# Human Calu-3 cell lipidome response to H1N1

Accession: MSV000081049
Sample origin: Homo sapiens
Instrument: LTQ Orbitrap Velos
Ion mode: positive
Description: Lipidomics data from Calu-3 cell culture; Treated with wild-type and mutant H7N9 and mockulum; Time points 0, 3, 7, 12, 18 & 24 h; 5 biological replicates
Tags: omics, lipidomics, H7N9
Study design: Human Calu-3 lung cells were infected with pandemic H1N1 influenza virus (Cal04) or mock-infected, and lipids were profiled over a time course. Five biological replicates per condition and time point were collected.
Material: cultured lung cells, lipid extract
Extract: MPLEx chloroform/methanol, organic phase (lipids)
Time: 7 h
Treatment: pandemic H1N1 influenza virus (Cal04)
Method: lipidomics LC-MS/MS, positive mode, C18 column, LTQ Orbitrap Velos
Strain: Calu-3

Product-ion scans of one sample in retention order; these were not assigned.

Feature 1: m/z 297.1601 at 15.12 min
m/z (Th),intensity
91.0531,100
105.0686,3
117.0684,3
129.0683,13
141.0680,3
167.0833,11
181.0986,22
193.0984,40
205.0983,50
219.1137,32
297.1597,7

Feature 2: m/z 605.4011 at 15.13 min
m/z (Th),intensity
93.0689,7
95.0843,100
97.1000,58
107.0841,15
109.0998,88
111.1154,46
121.0995,48
123.1152,48
126.1003,11
135.1151,42
137.1308,26
149.1301,26
151.1461,20
153.1252,9
155.0082,12
163.1468,12
165.1603,7
177.1602,7
190.8000,6
212.2713,6
247.2384,25
249.2553,6
265.2488,85
267.2645,44
289.2474,18
363.2846,12
443.2406,6
605.3951,7

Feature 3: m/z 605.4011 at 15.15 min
m/z (Th),intensity
363.2687,9
545.3677,5
546.3708,15
547.3498,100
587.3291,12
588.4118,6
596.5389,4

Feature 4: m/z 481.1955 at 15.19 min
m/z (Th),intensity
341.1422,7
371.1509,5
423.1095,19
424.1243,100
425.1258,86
448.1569,19
449.1612,22
463.2527,4
472.4206,4

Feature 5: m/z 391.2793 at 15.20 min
m/z (Th),intensity
149.0212,100
161.0339,14
167.0315,8
179.0442,5
335.0394,7

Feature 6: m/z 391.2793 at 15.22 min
m/z (Th),intensity
113.0889,30
148.9271,84
161.0094,4
167.0173,14
195.1695,6
260.9776,26
269.1360,9
279.0857,100
285.2623,5
335.0935,18
347.2867,4
373.2374,8

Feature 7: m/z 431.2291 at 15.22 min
m/z (Th),intensity
98.9829,100
208.9501,33
210.9469,17
319.1046,9
320.9146,6
375.1669,27

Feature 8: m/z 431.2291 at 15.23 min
m/z (Th),intensity
208.9634,6
210.9036,3
318.8773,34
320.8881,65
375.1411,100
413.2049,3

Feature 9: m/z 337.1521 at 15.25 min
m/z (Th),intensity
133.0904,7
144.9846,7
175.1105,5
231.1055,13
245.2757,5
249.2104,5
259.1920,4
262.1902,3
263.3080,12
265.1287,4
277.1617,21
279.0875,20
295.2701,6
301.1320,7
318.3794,6
319.2246,100
320.1198,5
335.2768,6

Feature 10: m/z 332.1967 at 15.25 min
m/z (Th),intensity
91.0534,10
119.0841,14
133.9812,4
136.1098,16
240.2636,8
248.1979,20
290.2434,100

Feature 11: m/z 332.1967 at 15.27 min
m/z (Th),intensity
118.1184,3
131.1134,3
148.1058,5
169.1343,9
171.1334,4
175.1047,12
201.1776,3
212.1966,7
219.1693,19
227.2200,9
232.1580,5
233.2580,5
241.0887,4
241.7875,8
243.2680,7
246.9347,10
253.9133,17
255.2551,4
272.1115,6
273.0221,10
287.2924,9
290.3521,100
291.3553,8
296.2902,13
297.2515,30
314.3243,92
315.2146,6

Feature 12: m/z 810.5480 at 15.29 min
m/z (Th),intensity
117.0895,4
120.9643,6
121.0630,20
131.0683,12
133.0841,100
135.0786,5
147.0784,16
149.0941,8
163.1092,6
165.0886,14
175.0937,6
177.1095,21
184.0709,3
191.1038,7
193.1196,4
207.9949,42
209.1138,5
247.2021,62
273.2175,7
289.2493,4
291.2276,69
603.5249,8
625.5098,6

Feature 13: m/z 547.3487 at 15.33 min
m/z (Th),intensity
120.9644,19
133.0840,49
177.1101,17
189.0868,14
207.9947,100
221.8463,13
242.2856,13
292.2282,30
340.2898,34
428.0173,14
436.9056,14
442.2384,18
460.2456,66
467.2122,23

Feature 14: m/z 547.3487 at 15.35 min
m/z (Th),intensity
194.9684,3
208.0291,10
215.1641,4
403.3285,5
405.7399,5
421.1372,5
424.4158,4
432.5138,6
442.5095,5
449.2159,5
460.1715,6
462.1489,6
470.9959,3
475.5672,5
487.2511,95
488.1471,7
489.2798,10
490.1898,5
501.5823,6
502.3682,5
503.2225,5
513.9888,6
516.1719,6
517.5096,4
529.2350,38
530.4691,100
538.0017,6
539.0345,10

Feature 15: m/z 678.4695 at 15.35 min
m/z (Th),intensity
104.1055,3
121.0631,18
131.0685,8
133.0841,100
147.0783,13
149.0939,5
163.1095,4
165.0885,19
175.0940,4
177.1096,21
184.0705,6
191.1040,5
193.1190,3
209.1142,8
221.1361,3
247.2021,49
273.2174,7
291.2278,71
335.2525,4
457.2256,4

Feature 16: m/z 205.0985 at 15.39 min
m/z (Th),intensity
109.1090,20
116.0259,22
121.0545,19
123.9336,5
144.1044,9
145.0888,88
148.1746,17
149.0788,100
162.9717,45
164.1106,50
177.0769,7
188.1930,46
200.0465,27
201.0302,11
202.0533,52

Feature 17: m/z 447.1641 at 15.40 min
m/z (Th),intensity
117.0085,39
147.0185,12
147.1148,5
161.0339,18
165.0288,4
179.0442,6
189.0283,8
241.0592,2
245.0903,7
255.0748,2
259.0094,18
335.0396,17
361.0915,5
391.1016,22
417.1544,3
447.1630,100

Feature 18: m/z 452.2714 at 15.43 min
m/z (Th),intensity
311.2693,100
434.2899,16
435.3443,11

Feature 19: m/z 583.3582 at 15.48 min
m/z (Th),intensity
175.0544,8
195.0876,8
324.7992,8
335.0900,8
340.8453,10
366.1416,9
377.2274,10
433.4007,8
453.3980,8
479.1577,13
497.3585,9
498.3233,22
499.2161,16
501.1988,38
517.3198,9
523.0850,47
525.3595,100
527.4547,20
538.9384,9
540.2255,9
545.8315,8
551.3974,10
553.3416,17
564.6642,25
565.4066,80
566.4774,81
569.2930,8
575.5150,12

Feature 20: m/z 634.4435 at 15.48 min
m/z (Th),intensity
121.0631,19
131.0684,8
133.0841,100
147.0782,12
149.0941,6
156.1357,3
163.1091,4
165.0887,24
177.1094,20
191.1037,5
193.1191,3
209.1141,9
221.1352,4
247.2020,45
273.2180,6
289.2480,3
291.2278,75
335.2541,5

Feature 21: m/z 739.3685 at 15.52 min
m/z (Th),intensity
184.2265,4
253.0076,22
411.3118,5
432.6688,5
501.2682,5
545.3434,100
593.2978,4
596.6924,4
641.7527,6
649.0901,4
654.1904,7
679.3771,24
680.1436,10
681.3997,10
682.3124,4
685.1211,4
696.3087,5
701.3696,5
703.3459,8
704.6613,6
707.2433,8
710.7889,4
721.2328,44
722.4156,7
723.0730,4
726.7993,10
729.9952,6
731.1213,4

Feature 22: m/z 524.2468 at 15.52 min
m/z (Th),intensity
106.0484,46
108.0430,6
111.0192,12
121.0994,6
149.0341,8
161.0339,45
163.0495,89
165.0652,17
175.0130,11
179.0442,49
181.0231,7
184.0705,14
189.0283,12
193.0596,100
227.0434,20
245.0895,5
265.2481,6
273.0250,8
283.1054,63
313.1150,16
339.1689,8
339.2845,63
367.0652,7
369.1792,14
391.1014,12
423.1274,56
447.1621,9
479.1883,24

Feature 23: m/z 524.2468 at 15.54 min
m/z (Th),intensity
339.2461,20
479.2204,100
506.2935,19

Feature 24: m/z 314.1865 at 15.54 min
m/z (Th),intensity
91.0531,38
92.0564,12
95.0843,6
101.8876,3
105.0321,100
106.0354,32
107.0472,7
109.0994,4
111.0423,4
114.0131,4
127.1035,3
129.0689,5
133.0629,5
166.0927,3
193.0985,15
194.1016,22
204.9588,4
205.0987,5
208.1155,7
209.0926,9
210.0964,25
218.1011,11
219.1135,6
223.1269,3
231.1656,3
258.0553,6
296.1457,14

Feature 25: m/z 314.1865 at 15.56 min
m/z (Th),intensity
105.1408,23
106.0454,19
146.0863,11
148.1090,11
193.0852,18
194.0977,8
207.1277,11
208.2117,14
209.0247,12
214.1324,16
218.0942,19
219.1337,49
224.0693,10
227.1784,14
235.1161,12
236.2755,15
250.2246,11
252.2278,11
253.1168,10
256.2576,13
258.0718,23
265.7613,10
272.1166,13
286.2860,11
296.2586,85
297.1971,100
298.8970,9
306.2273,8

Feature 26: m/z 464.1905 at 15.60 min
m/z (Th),intensity
256.9592,12
257.9692,9
407.2039,3
408.0341,16
433.3014,4
446.2968,12
447.1429,100

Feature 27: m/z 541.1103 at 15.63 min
m/z (Th),intensity
201.1506,8
325.8822,3
363.0682,4
451.9540,6
453.3115,5
469.2528,4
479.3193,5
480.2109,4
481.1756,7
482.2962,5
485.2531,6
495.8766,10
507.8966,3
513.2566,5
518.9257,5
523.4098,100
524.4418,53
532.6318,8

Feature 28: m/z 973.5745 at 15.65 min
m/z (Th),intensity
319.1217,8
375.1784,62
431.2264,54
487.2903,100
487.9314,3
527.2363,6
901.8619,6
955.7284,5

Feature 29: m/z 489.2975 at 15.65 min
m/z (Th),intensity
320.1083,7
321.1101,6
375.1658,9
376.1702,61
377.1727,100
432.2315,12
433.2346,39
489.2947,5

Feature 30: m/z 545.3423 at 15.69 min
m/z (Th),intensity
183.9782,91
185.0582,14
215.0465,7
246.0396,5
257.0698,5
265.1140,4
302.0569,6
367.2232,7
370.0781,3
377.4373,4
412.1118,7
423.5063,5
426.3731,7
447.2816,14
451.2763,3
458.3553,7
471.3462,8
474.0935,6
485.4185,11
486.1629,14
487.3923,5
489.2519,16
503.8842,3
510.0053,4
526.4226,46
527.4019,100

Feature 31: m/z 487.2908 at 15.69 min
m/z (Th),intensity
319.1048,19
375.1667,100
431.2278,15

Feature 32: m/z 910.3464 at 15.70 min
m/z (Th),intensity
282.0447,18
355.0989,17
430.9421,21
439.1990,19
472.2846,50
554.3645,36
555.4426,22
565.6361,17
588.4188,35
598.2190,17
599.6251,28
605.5571,26
635.2634,25
678.4845,28
725.5908,29
748.4426,26
807.6239,20
823.7601,23
847.4868,24
848.7913,20
850.4271,39
851.0634,45
866.5465,40
867.5212,40
879.9343,20
888.4733,45
893.3075,100
893.9851,40

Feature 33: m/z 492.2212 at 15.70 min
m/z (Th),intensity
161.0340,10
179.0443,3
335.0400,18
391.1021,97
447.1634,100

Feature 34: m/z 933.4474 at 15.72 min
m/z (Th),intensity
147.1144,4
161.0340,41
179.0443,16
241.0580,4
259.0088,23
319.1043,15
335.0408,37
375.1673,100
380.0528,3
391.1018,97
431.2288,28
447.1629,88
908.9515,3

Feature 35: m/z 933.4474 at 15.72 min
m/z (Th),intensity
334.9660,7
375.1139,17
391.0604,32
431.2782,15
447.1312,100
487.2513,43

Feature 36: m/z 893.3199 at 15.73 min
m/z (Th),intensity
92.1269,3
107.1358,3
161.0336,44
174.2138,4
179.0440,14
197.1390,4
240.8937,4
254.1478,4
259.0095,23
335.0403,37
338.3536,4
356.8396,4
375.1461,6
391.1016,100
391.8758,4
442.7077,4
447.1625,59
465.0698,4
579.3369,5
725.1048,4

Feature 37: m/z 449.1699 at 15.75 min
m/z (Th),intensity
117.0086,7
147.0183,6
147.1146,10
148.1188,6
149.0350,3
161.0339,100
162.0372,58
163.0382,34
179.0443,34
180.0475,16
181.0484,16
242.0625,4
243.0155,4
243.0636,4
259.0094,23
260.0125,19
261.0138,34
335.0336,16
336.0434,36
337.0446,66
391.0906,5
392.1039,23
393.1075,71
449.1690,73

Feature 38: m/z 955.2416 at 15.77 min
m/z (Th),intensity
240.9652,16
258.9756,4
333.0266,7
349.0581,4
359.0418,3
431.1320,4
453.0226,19
493.0536,88
509.0845,100
509.2696,8
527.0943,23

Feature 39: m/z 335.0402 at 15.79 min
m/z (Th),intensity
160.9799,100
178.9836,7
239.0631,4
240.9622,17

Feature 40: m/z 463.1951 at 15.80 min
m/z (Th),intensity
93.9659,4
111.0189,17
117.0084,13
147.0183,12
163.0492,14
165.0296,5
179.0444,6
193.0596,20
197.9995,3
211.0698,10
214.9332,4
227.0187,7
233.8526,4
257.0302,100
291.8171,4
323.1754,7
335.0350,4
339.0098,4
353.1838,14
391.0939,14
407.0958,23
431.1863,4
451.1867,4
453.0219,3
463.1949,77

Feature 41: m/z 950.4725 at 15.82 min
m/z (Th),intensity
375.1559,32
424.2399,30
488.4244,34
493.4418,30
531.3449,33
563.3770,38
583.6450,62
595.8365,39
727.5115,60
732.6350,30
807.3486,30
810.6219,63
847.2695,47
852.7136,63
859.5184,59
861.6857,46
862.5730,33
863.4720,73
872.6301,34
887.4504,46
888.8436,61
889.6194,79
894.9557,53
897.9470,42
899.1432,41
905.9735,100
912.1769,40
933.1796,52

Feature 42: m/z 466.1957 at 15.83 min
m/z (Th),intensity
259.0714,6
388.1625,14
410.1788,5
434.1594,18
448.3275,16
449.1767,100

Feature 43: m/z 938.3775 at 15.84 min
m/z (Th),intensity
282.9892,15
411.2009,17
450.5473,21
454.4326,22
480.5386,24
498.5532,35
509.4471,18
531.5721,25
533.2664,22
562.3316,17
624.3470,26
681.7665,27
749.7158,18
751.7311,25
752.9297,28
791.5507,16
822.4728,24
853.1423,63
854.5276,34
855.8270,25
878.6166,17
882.7454,37
899.9576,16
902.3102,24
903.6515,16
920.4485,100
921.2518,17
935.4983,15

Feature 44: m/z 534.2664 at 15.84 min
m/z (Th),intensity
90.9862,3
143.9775,3
145.0937,4
191.0820,3
281.1722,4
290.0241,4
319.1034,6
320.1090,19
321.1107,17
346.0203,3
375.1682,22
376.1707,89
377.1734,100
391.0932,7
392.9793,4
432.2316,12
433.2344,27
447.1581,5
465.9794,4

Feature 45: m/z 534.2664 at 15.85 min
m/z (Th),intensity
431.2283,3
432.2253,16
433.2222,19
447.2439,3
487.4437,4
488.3621,42
489.3253,100

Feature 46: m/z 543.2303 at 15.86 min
m/z (Th),intensity
167.0485,4
216.9798,4
299.1939,3
311.3453,4
313.3775,6
335.2253,18
353.8827,3
355.4035,5
377.7633,4
395.0528,5
397.1107,3
409.2425,7
415.3018,5
431.3178,7
437.4641,8
445.1352,7
471.4406,6
479.4571,10
483.3250,50
484.2910,76
485.0706,8
487.2354,41
493.2446,4
507.3951,4
524.7746,26
525.8398,100
527.1792,65

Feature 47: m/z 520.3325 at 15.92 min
m/z (Th),intensity
114.0822,9
154.0895,35
167.1708,33
178.8177,13
184.1281,100
231.1053,24
235.1720,11
247.1107,8
296.8555,13
337.3611,14
345.3748,10
370.3505,9
396.3708,10
409.2133,15
410.2552,9
418.2247,15
456.4106,10
461.7892,11
478.2770,28
481.2981,7
488.2089,32
494.3390,13
499.2278,76
502.6760,67

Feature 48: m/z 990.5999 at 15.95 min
m/z (Th),intensity
213.2567,22
331.8608,33
355.6600,28
368.3320,24
413.8749,31
473.4428,29
503.3344,46
518.6005,28
578.7296,92
631.3872,23
668.4042,70
739.9657,22
769.6428,38
790.8740,22
798.3427,62
869.9489,31
878.2328,61
886.3064,33
912.3218,53
932.5557,28
934.4683,100
946.6368,60
960.2960,49
962.0758,41
962.9507,71
964.0127,45
973.4143,40
974.5900,91

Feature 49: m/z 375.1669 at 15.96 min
m/z (Th),intensity
263.0433,46
319.1049,100
375.1670,60

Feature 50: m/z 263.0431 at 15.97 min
m/z (Th),intensity
56.9770,7
164.8113,7
183.0243,16
221.1789,6
225.0662,23
231.1512,27
243.9600,8
245.1833,100

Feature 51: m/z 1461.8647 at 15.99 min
m/z (Th),intensity
333.0258,9
439.8647,22
529.1609,17
590.6445,7
591.2754,10
606.2095,10
626.2074,10
653.6025,8
803.7188,8
918.6860,10
1000.1360,9
1085.8245,8
1112.3248,8
1158.6012,7
1173.7522,13
1247.5864,9
1253.7122,9
1279.1927,27
1282.0348,13
1332.2954,10
1347.5129,100
1354.6659,12
1355.3289,12
1359.6880,8
1366.2075,11
1381.3474,11
1429.4559,10
1430.4158,8
